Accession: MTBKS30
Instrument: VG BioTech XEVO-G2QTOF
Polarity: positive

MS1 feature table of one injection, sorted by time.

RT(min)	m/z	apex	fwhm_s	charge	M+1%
12.12	187.119	1.2e2	3	-	-
12.13	367.189	3.5e2	3	-	-
12.13	349.173	3.2e2	8	-	-
12.13	427.364	2.7e2	5	-	-
12.13	89.505	2.4e2	2	-	-
12.13	103.131	1.0e2	5	-	-
12.14	351.198	2.1e2	14	-	-
12.16	338.338	1.5e2	17	-	-
12.16	321.143	1.0e2	10	-	-
12.17	466.340	3.3e2	9	-	-
12.17	112.087	1.4e2	21	-	-
12.17	89.501	1.2e2	6	-	-
12.18	100.076	1.7e2	9	-	-
12.18	200.995	1.5e2	11	-	-
12.21	236.145	2.6e2	18	-	-
12.21	363.162	2.2e2	17	-	-
12.21	226.180	1.6e2	10	-	-
12.21	251.188	1.5e2	5	-	-
12.21	413.169	1.4e2	7	-	-
12.21	191.962	1.1e2	6	-	-
12.21	186.981	1.1e2	6	-	-
12.21	122.096	1.0e2	9	-	-
12.22	112.019	2.0e2	7	-	-
12.22	353.207	1.6e2	8	-	-
12.25	234.954	1.4e2	6	-	-
12.26	198.151	2.2e2	3	-	-
12.26	565.154	1.4e2	9	-	-
12.27	236.961	2.9e2	7	-	-
12.27	363.154	2.2e2	8	-	-
12.27	289.153	1.3e2	6	-	-
12.27	273.108	1.1e2	10	-	-
12.28	351.193	3.0e2	12	-	-
12.28	183.991	1.5e2	10	-	-
12.28	103.131	1.1e2	6	-	-
12.31	129.065	1.9e2	11	-	-
12.31	124.083	1.8e2	9	-	-
12.31	142.099	1.3e2	10	-	-
12.32	349.175	2.9e2	18	-	-
12.32	136.022	1.4e2	10	-	-
12.35	187.123	1.9e2	14	-	-
12.35	379.150	1.0e2	7	-	-
12.36	70.065	1.7e2	13	-	-
12.36	383.184	1.3e2	7	-	-
12.37	231.102	2.0e2	3	-	-
12.37	183.986	1.4e2	5	-	-
12.37	86.080	1.2e2	5	-	-
12.37	189.962	1.1e2	5	-	-
12.38	184.984	2.9e2	11	-	-
12.38	140.105	2.3e2	18	-	-
12.38	441.261	1.2e2	8	-	-
12.40	138.995	1.5e2	13	-	-
12.40	369.202	1.1e2	3	-	-
12.41	212.130	1.0e2	9	-	-
12.42	89.506	3.3e2	5	-	-
12.42	363.160	1.9e2	5	-	-
12.42	170.097	1.9e2	9	-	-
12.42	226.177	1.4e2	18	-	-
12.43	184.988	2.2e2	2	-	-
12.44	231.100	1.5e2	5	-	-
12.44	368.192	1.1e2	9	-	-
12.44	181.990	1.0e2	5	-	-
12.48	537.168	2.5e2	6	-	-
12.48	191.960	1.8e2	9	-	-
12.48	279.091	1.4e2	6	-	-
12.49	171.149	3.0e2	10	-	-
12.49	102.092	1.7e2	9	-	-
12.49	129.110	1.6e2	7	-	-
12.49	565.157	1.5e2	5	-	-
12.49	351.182	1.4e2	5	-	-
12.51	225.167	3.4e2	10	-	-
12.51	381.166	1.7e2	7	-	-
12.51	337.207	1.4e2	9	-	-
12.51	231.097	1.4e2	13	-	-
12.52	109.023	1.2e2	11	-	-
12.53	183.988	2.7e2	9	-	-
12.53	223.991	1.5e2	6	-	-
12.53	560.088	1.3e2	3	-	-
12.54	353.205	1.8e2	8	-	-
12.54	187.130	1.2e2	7	-	-
12.55	354.415	2.0e2	8	-	-
12.55	129.114	1.4e2	6	-	-
12.56	335.205	3.1e2	5	-	-
12.56	367.177	1.7e2	2	-	-
12.56	441.257	1.4e2	9	-	-
12.56	240.164	1.2e2	11	-	-
12.57	351.191	3.0e2	7	-	-
12.57	289.146	2.4e2	5	-	-
12.57	136.023	1.3e2	6	-	-
12.57	70.067	1.2e2	4	-	-
12.58	198.146	2.2e2	7	-	-
12.61	231.101	1.7e2	5	-	-
12.61	182.188	1.1e2	7	-	-
12.63	184.988	2.2e2	6	-	-
12.63	236.970	1.2e2	7	-	-
12.63	273.165	1.1e2	12	-	-
12.64	202.179	3.4e2	27	-	-
12.64	112.086	2.6e2	5	-	-
12.64	240.159	2.1e2	8	-	-
12.64	111.094	1.6e2	3	-	-
12.64	140.995	1.1e2	4	-	-
